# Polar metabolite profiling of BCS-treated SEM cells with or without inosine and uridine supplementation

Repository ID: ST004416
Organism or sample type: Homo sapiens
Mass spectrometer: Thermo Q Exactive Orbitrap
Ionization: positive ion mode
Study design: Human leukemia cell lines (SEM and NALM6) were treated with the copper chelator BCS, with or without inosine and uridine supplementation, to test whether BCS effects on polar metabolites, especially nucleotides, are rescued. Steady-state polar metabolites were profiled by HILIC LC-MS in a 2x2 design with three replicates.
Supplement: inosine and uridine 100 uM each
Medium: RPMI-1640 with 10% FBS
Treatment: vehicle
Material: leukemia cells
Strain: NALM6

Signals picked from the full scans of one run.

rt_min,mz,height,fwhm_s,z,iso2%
1.88,87.175,4.1e5,6,-,-
1.88,831.083,4.1e5,10,-,-
1.90,578.382,9.3e5,11,2,-
1.90,662.428,8.4e5,10,-,-
1.90,815.514,7.4e5,17,2,-
1.90,470.332,7.1e5,17,-,-
1.90,767.538,6.7e5,20,-,-
1.90,462.298,6.7e5,9,-,-
1.90,840.565,6.3e5,12,-,-
1.90,599.381,6.0e5,9,-,-
1.90,791.521,5.2e5,9,2,-
1.90,448.319,4.9e5,18,-,-
1.90,694.464,4.8e5,9,-,-
1.92,299.161,9.9e5,23,-,-
1.92,774.483,9.3e5,21,-,-
1.92,583.051,9.1e5,10,3,-
1.92,833.591,8.0e5,33,-,-
1.92,813.539,7.3e5,13,-,-
1.92,747.498,5.9e5,15,2,-
1.92,584.705,5.2e5,6,-,-
1.92,617.396,5.1e5,14,-,-
1.92,871.576,4.6e5,9,-,-
1.94,742.983,9.0e5,25,-,-
1.94,568.376,8.9e5,11,3,-
1.94,426.306,8.0e5,28,-,-
1.94,802.510,7.2e5,29,-,-
1.94,597.727,6.8e5,23,3,-
1.94,736.575,6.6e5,38,-,-
1.94,555.020,6.4e5,14,-,-
1.94,767.023,6.0e5,15,-,-
1.94,457.303,5.8e5,10,-,-
1.96,639.410,9.6e5,21,-,-
1.96,690.460,9.5e5,24,-,-
1.96,654.430,8.8e5,22,-,-
1.96,730.459,8.7e5,23,-,-
1.96,686.430,8.1e5,24,-,-
1.96,446.805,8.0e5,9,-,-
1.96,689.557,7.4e5,19,-,-
1.96,767.575,7.2e5,17,-,-
1.96,837.616,6.0e5,22,-,-
